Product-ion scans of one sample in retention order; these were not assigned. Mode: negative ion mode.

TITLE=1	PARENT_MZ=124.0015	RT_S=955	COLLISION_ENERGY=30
idx,m/z (Th),height (%)
1,61.2765,81
2,86.4489,90
3,102.6985,87
4,113.0770,85
5,114.7080,100

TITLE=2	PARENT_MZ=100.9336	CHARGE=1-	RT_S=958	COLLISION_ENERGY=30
idx,m/z (Th),height (%)
1,54.8937,96
2,64.3969,93
3,88.8841,91
4,96.7451,100

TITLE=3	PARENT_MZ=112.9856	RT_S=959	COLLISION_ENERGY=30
idx,m/z (Th),height (%)
1,50.1664,100
2,67.6262,86
3,100.9202,80
4,104.4259,77

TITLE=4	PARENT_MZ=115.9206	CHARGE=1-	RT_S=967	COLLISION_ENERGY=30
idx,m/z (Th),height (%)
1,50.7275,86
2,54.0002,87
3,62.2250,83
4,76.8038,93
5,77.9595,90
6,78.8047,86
7,96.0015,100

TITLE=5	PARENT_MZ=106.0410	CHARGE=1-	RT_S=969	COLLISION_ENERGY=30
idx,m/z (Th),height (%)
1,53.0745,82
2,58.9964,86
3,59.0482,100
4,59.9146,86
5,62.0278,85
6,64.9950,83
7,68.9561,84
8,71.0627,100
9,85.0227,80
10,85.9296,82
11,86.0368,89
12,92.9606,82
13,93.9996,96
14,94.9784,95
15,97.9774,91
16,97.9878,89
17,99.0131,99
18,100.0890,87

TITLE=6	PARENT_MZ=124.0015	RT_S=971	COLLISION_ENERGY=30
idx,m/z (Th),height (%)
1,56.2889,64
2,97.4407,100
3,120.9283,76

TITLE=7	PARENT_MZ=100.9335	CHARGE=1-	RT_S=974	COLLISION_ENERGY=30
idx,m/z (Th),height (%)
1,50.0304,73
2,50.0807,80
3,55.9257,82
4,61.0031,70
5,64.9623,72
6,67.0651,72
7,70.9081,76
8,70.9314,90
9,73.0178,76
10,74.0742,100
11,74.1039,72
12,78.0537,85
13,81.0156,69
14,81.9438,92
15,92.1140,69
16,95.9066,78
17,97.8563,88
18,97.8669,70

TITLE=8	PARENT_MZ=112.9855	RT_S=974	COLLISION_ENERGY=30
idx,m/z (Th),height (%)
1,50.0999,84
2,60.8172,91
3,73.0817,78
4,77.4496,81
5,79.0090,98
6,79.5854,100
7,81.8450,78
8,84.9604,86

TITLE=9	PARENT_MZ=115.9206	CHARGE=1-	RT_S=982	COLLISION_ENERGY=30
idx,m/z (Th),height (%)
1,53.0945,69
2,55.8849,100
3,58.0070,75
4,97.4421,76

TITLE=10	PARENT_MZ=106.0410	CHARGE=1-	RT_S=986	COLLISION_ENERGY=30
idx,m/z (Th),height (%)
1,53.7604,100

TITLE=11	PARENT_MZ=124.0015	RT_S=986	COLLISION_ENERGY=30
idx,m/z (Th),height (%)
1,52.4868,99
2,81.8955,98
3,85.9152,100

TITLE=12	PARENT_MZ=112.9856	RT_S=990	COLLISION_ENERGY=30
idx,m/z (Th),height (%)
1,59.6381,85
2,60.9070,100
3,67.9474,83
4,76.0063,82
5,81.5536,87

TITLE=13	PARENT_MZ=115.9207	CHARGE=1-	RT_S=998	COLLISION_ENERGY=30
idx,m/z (Th),height (%)
1,51.4688,94
2,55.2914,100
3,103.7719,93
4,105.0214,94

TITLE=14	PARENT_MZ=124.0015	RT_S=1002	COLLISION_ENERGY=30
idx,m/z (Th),height (%)
1,56.6451,93
2,61.9670,86
3,71.3151,100
4,75.5360,92
5,103.1218,98

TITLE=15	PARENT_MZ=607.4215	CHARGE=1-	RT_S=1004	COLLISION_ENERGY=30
idx,m/z (Th),height (%)
1,50.1246,10
2,59.4519,12
3,66.7512,11
4,67.7738,100
5,67.7777,16
6,68.2261,13
7,85.2704,12
8,87.6533,12
9,97.4379,51
10,147.9259,13
11,186.3829,13
12,387.3662,13
13,582.1182,16

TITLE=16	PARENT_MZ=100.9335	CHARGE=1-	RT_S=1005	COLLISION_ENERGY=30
idx,m/z (Th),height (%)
1,50.0599,94
2,51.0248,92
3,52.9071,91
4,55.0813,77
5,60.9435,84
6,63.9590,100
7,69.9405,76
8,97.0791,89

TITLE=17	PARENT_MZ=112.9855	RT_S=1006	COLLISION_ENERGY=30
idx,m/z (Th),height (%)
1,53.6306,90
2,61.6811,92
3,65.4106,95
4,65.9294,97
5,94.8327,100

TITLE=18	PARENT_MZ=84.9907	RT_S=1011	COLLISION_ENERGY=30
idx,m/z (Th),height (%)
1,59.9670,52
2,70.4449,100

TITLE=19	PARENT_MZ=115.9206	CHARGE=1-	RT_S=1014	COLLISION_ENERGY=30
idx,m/z (Th),height (%)
1,52.9019,85
2,54.1051,100
3,56.1366,82
4,56.2516,95
5,74.1438,81
6,85.0760,94
7,96.5909,87

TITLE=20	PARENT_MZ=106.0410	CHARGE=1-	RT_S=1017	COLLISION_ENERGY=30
idx,m/z (Th),height (%)
1,54.2794,89
2,56.4628,94
3,76.2176,81
4,76.2697,84
5,86.5325,100
6,97.4406,98

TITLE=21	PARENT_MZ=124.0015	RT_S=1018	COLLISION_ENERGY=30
idx,m/z (Th),height (%)
1,55.5457,78
2,67.7643,100
3,70.6173,93
4,87.0606,83
5,94.0743,77

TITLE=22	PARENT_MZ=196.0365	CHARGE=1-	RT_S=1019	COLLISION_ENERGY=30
idx,m/z (Th),height (%)
1,56.1154,18
2,66.6524,19
3,69.4363,31
4,69.4396,25
5,81.7018,19
6,84.0091,100
7,90.6639,27
8,94.7091,19
9,97.4398,38
10,165.9035,21

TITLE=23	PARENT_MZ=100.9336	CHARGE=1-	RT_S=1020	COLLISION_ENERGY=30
idx,m/z (Th),height (%)
1,69.7378,90
2,75.3061,86
3,80.4670,95
4,90.8131,100

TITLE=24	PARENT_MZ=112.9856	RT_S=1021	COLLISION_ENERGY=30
idx,m/z (Th),height (%)
1,93.9379,94
2,97.4404,100

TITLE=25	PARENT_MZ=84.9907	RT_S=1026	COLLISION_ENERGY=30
idx,m/z (Th),height (%)
1,57.3624,100
2,58.4694,95
3,58.6543,88

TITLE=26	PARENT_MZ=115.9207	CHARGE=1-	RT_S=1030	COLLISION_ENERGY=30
idx,m/z (Th),height (%)
1,66.9331,93
2,68.7795,85
3,69.6263,93
4,82.9283,100
5,107.3978,96

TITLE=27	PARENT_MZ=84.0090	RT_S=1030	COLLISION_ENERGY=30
idx,m/z (Th),height (%)
1,53.1838,63
2,84.0089,100

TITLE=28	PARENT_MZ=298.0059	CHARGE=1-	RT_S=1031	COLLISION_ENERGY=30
idx,m/z (Th),height (%)
1,56.9956,71
2,73.9528,14
3,77.0119,13
4,80.0119,27
5,80.8991,16
6,124.0014,96
7,138.0341,15
8,145.9835,100
9,189.9728,27
10,191.0078,23
11,212.9888,18
12,279.9569,16

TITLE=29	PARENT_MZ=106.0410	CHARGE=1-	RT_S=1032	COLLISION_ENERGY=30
idx,m/z (Th),height (%)
1,55.9751,99
2,100.0985,93
3,102.9529,100

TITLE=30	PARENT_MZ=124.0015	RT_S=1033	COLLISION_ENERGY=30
idx,m/z (Th),height (%)
1,52.1529,100
2,58.3994,76
3,59.1590,73
4,69.4328,70
5,86.9343,89
6,107.1057,91

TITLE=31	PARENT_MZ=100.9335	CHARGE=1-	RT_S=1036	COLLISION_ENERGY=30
idx,m/z (Th),height (%)
1,52.5608,93
2,70.1796,97
3,75.7258,100

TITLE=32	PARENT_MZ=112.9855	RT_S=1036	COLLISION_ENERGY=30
idx,m/z (Th),height (%)
1,57.6935,88
2,62.0976,100
3,103.7289,84

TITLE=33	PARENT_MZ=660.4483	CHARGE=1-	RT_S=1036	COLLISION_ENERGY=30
idx,m/z (Th),height (%)
1,55.0291,3
2,84.0091,100
3,151.9642,4
4,352.0691,4

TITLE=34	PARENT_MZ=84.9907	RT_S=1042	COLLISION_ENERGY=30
idx,m/z (Th),height (%)
1,70.4435,100

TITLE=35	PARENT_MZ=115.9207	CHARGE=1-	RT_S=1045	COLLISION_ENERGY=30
idx,m/z (Th),height (%)
1,62.8465,94
2,81.0059,100
3,85.9910,96

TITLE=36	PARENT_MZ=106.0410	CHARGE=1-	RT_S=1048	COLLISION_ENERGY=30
idx,m/z (Th),height (%)
1,50.0180,87
2,54.9605,81
3,56.0319,96
4,57.9663,76
5,60.9430,77
6,61.0027,100
7,65.0963,87
8,81.9750,80
9,82.0934,77
10,89.9186,80
11,92.9882,86

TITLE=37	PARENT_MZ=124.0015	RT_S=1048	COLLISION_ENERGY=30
idx,m/z (Th),height (%)
1,58.7794,89
2,60.9661,94
3,71.3152,97
4,80.3095,100

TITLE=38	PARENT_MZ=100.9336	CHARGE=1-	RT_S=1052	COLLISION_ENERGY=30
idx,m/z (Th),height (%)
1,67.3291,82
2,73.1415,78
3,81.1803,89
4,89.0920,85
5,97.4411,100

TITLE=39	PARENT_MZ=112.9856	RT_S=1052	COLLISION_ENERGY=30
idx,m/z (Th),height (%)
1,70.0926,81
2,75.4259,86
3,86.4985,81
4,92.2592,78
5,93.7642,85
6,95.1038,81
7,97.4420,100
8,110.9305,79

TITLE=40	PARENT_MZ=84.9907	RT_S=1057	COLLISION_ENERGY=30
idx,m/z (Th),height (%)
1,50.6836,100
2,58.2466,87

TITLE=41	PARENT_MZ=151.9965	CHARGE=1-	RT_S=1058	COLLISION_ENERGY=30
idx,m/z (Th),height (%)
1,67.6293,98
2,69.5142,100
3,75.0125,98
4,76.3997,98

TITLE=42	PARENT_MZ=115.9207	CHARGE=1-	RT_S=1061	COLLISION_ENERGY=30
idx,m/z (Th),height (%)
1,57.3809,100
2,67.6040,99
3,75.4981,97
4,79.8303,100
5,86.1106,85
6,97.4402,97

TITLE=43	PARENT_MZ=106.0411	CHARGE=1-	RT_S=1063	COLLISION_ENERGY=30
idx,m/z (Th),height (%)
1,52.9992,100
2,53.9234,84
3,56.0001,93
4,61.9980,96
5,68.0597,85
6,83.0892,98
7,87.9239,91
8,90.0624,90
9,90.1156,94
10,97.1364,83
11,101.0964,99

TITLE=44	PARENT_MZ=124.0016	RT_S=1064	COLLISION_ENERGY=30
idx,m/z (Th),height (%)
1,54.1298,86
2,99.2575,100

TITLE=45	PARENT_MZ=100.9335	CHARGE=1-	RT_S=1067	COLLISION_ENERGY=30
idx,m/z (Th),height (%)
1,51.9550,75
2,53.7122,100

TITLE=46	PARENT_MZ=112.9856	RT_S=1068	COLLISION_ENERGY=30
idx,m/z (Th),height (%)
1,56.2553,79
2,79.8547,100
3,81.6376,81
4,85.2775,80

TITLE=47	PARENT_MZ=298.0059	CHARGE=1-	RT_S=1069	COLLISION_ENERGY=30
idx,m/z (Th),height (%)
1,56.9958,82
2,68.0842,7
3,80.0116,14
4,100.9855,7
5,124.0015,59
6,142.8553,7
7,145.9833,100
8,156.0626,7
9,167.9913,13
10,189.9735,20
11,191.0069,9
12,212.9907,11

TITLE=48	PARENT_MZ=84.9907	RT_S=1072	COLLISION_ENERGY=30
idx,m/z (Th),height (%)
1,61.0126,80
2,70.4437,100
3,82.9904,78

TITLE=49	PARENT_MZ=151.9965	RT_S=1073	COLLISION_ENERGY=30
idx,m/z (Th),height (%)
1,60.0867,50
2,84.9672,49
3,84.9906,100
4,87.0086,58
5,89.0679,47

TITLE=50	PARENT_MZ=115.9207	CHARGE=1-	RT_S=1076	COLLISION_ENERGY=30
idx,m/z (Th),height (%)
1,71.7675,100
2,73.0462,97

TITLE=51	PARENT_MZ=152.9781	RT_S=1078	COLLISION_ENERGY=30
idx,m/z (Th),height (%)
1,50.2483,100
2,53.7592,87
3,57.5931,78
4,71.8593,70
5,129.2691,79
6,134.3496,83

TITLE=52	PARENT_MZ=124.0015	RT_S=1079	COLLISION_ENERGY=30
idx,m/z (Th),height (%)
1,53.1628,33
2,68.4219,39
3,68.4258,100
4,83.7973,27
5,97.4403,89

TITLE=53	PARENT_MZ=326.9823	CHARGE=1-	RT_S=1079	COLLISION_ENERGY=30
idx,m/z (Th),height (%)
1,56.9958,91
2,80.0116,18
3,84.9908,39
4,100.9855,22
5,124.0014,100
6,129.8866,9
7,152.9793,11
8,167.9917,22
9,173.9782,67
10,191.0078,34
11,241.9667,29

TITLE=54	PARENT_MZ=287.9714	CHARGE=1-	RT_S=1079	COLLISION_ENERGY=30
idx,m/z (Th),height (%)
1,74.9718,3
2,84.9906,100
3,94.0277,3
4,112.9854,5
5,119.1467,3
6,128.9807,3
7,151.9965,11
8,152.9783,10
9,257.7166,3

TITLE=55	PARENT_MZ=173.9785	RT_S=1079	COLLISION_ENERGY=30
idx,m/z (Th),height (%)
1,56.9958,100
2,81.9912,13
3,83.0012,42
4,99.9264,15
5,115.9203,21
6,116.9285,30
7,145.9836,24
8,173.9782,18

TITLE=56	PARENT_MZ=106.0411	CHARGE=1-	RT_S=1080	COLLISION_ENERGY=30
idx,m/z (Th),height (%)
1,57.1466,19
2,67.9848,100
3,71.9309,14
4,97.4379,50
5,97.7458,17

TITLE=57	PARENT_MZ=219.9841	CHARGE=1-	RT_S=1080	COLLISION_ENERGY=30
idx,m/z (Th),height (%)
1,56.9957,8
2,58.9913,14
3,84.9906,100
4,93.9470,6
5,112.9857,20
6,152.9781,8

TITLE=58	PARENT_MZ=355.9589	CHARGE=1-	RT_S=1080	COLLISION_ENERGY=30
idx,m/z (Th),height (%)
1,68.8932,6
2,68.8967,5
3,74.0335,3
4,84.9906,100
5,108.0064,3
6,112.9857,12
7,126.8407,2
8,128.9802,3
9,134.1127,2
10,151.9962,23
11,152.9777,18
12,181.8454,3
13,219.9845,7
14,220.9659,14
15,278.8254,3

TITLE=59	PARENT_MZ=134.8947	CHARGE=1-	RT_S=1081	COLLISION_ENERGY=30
idx,m/z (Th),height (%)
1,50.9406,10
2,69.9948,16
3,90.8803,11
4,134.8947,100

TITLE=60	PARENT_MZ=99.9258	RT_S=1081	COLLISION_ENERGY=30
idx,m/z (Th),height (%)
1,99.9257,100

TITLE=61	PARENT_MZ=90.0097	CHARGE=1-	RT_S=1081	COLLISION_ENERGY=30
idx,m/z (Th),height (%)
1,55.4907,3
2,59.7123,3
3,68.4851,3
4,69.6643,7
5,82.1265,3
6,90.0096,100

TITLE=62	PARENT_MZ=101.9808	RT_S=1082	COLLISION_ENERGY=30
idx,m/z (Th),height (%)
1,53.5859,97
2,74.7300,100

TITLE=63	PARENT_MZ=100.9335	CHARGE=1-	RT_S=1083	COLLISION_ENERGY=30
idx,m/z (Th),height (%)
1,50.7467,17
2,55.4012,19
3,62.2120,21
4,62.3988,19
5,68.5970,100
6,72.4124,18
7,75.4881,18
8,97.4374,34

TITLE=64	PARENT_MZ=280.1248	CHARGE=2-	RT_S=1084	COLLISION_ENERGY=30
idx,m/z (Th),height (%)
1,58.4704,1
2,68.5605,4
3,76.9587,6
4,84.9906,1
5,96.9600,61
6,97.4387,2
7,98.9324,1
8,115.9208,1
9,149.1978,1
10,182.9966,1
11,237.3402,1
12,246.0748,2
13,280.1242,100
14,332.9816,1
15,462.2740,1
16,463.2896,9
17,464.2892,3
18,465.3055,2

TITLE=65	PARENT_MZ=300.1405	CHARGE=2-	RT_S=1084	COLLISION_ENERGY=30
idx,m/z (Th),height (%)
1,85.9463,3
2,96.9598,4
3,99.9257,15
4,100.9332,5
5,112.9856,5
6,115.9207,12
7,116.9284,8
8,143.9518,15
9,144.9232,7
10,157.9307,4
11,164.9271,3
12,175.9417,18
13,186.9339,6
14,187.9418,100
15,188.9426,7
16,231.9316,73
17,232.9331,6
18,300.1406,59

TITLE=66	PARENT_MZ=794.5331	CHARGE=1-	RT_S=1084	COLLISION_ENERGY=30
idx,m/z (Th),height (%)
1,59.9121,3
2,67.9302,15
3,67.9342,6
4,78.9591,8
5,96.9600,48
6,112.9856,18
7,208.9347,3
8,248.9616,3
9,294.2096,3
10,316.9491,3
11,794.5330,100

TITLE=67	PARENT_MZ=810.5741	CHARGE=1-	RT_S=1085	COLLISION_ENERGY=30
idx,m/z (Th),height (%)
1,78.9590,74
2,90.0601,2
3,90.0649,5
4,96.9603,3
5,96.9697,10
6,241.0118,47
7,259.0224,29
8,380.6628,2
9,414.6851,3
10,446.5159,2
11,696.8500,3
12,772.8705,5
13,810.5738,100

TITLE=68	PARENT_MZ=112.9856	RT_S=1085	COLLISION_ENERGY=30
idx,m/z (Th),height (%)
1,53.5175,83
2,93.4348,100
3,103.9670,82

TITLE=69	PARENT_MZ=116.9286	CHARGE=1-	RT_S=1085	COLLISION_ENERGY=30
idx,m/z (Th),height (%)
1,50.5474,39
2,51.8508,47
3,65.9005,42
4,69.4565,100
5,84.3723,41
6,96.0311,50
7,97.4411,58

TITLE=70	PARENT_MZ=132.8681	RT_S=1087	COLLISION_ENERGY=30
idx,m/z (Th),height (%)
1,51.9223,44
2,63.0265,50
3,70.0509,100
4,80.0600,41
5,98.0908,59
6,132.8677,54

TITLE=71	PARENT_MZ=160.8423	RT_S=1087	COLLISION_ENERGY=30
idx,m/z (Th),height (%)
1,125.8732,1
2,157.8630,1
3,160.8421,100

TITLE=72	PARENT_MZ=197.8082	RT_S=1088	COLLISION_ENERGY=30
idx,m/z (Th),height (%)
1,61.9884,1
2,160.8420,36
3,162.8391,95
4,197.8079,100

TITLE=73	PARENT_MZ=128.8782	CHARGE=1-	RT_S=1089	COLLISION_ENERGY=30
idx,m/z (Th),height (%)
1,62.3910,66
2,69.4834,77
3,75.0765,61
4,77.2491,48
5,97.4401,100

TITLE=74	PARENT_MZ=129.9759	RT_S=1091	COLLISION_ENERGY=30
idx,m/z (Th),height (%)
1,50.4493,81
2,52.3085,83
3,59.0810,87
4,69.8302,68
5,90.0290,85
6,114.3201,80
7,114.5472,100

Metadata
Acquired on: Thermo Scientific Q Exactive Plus
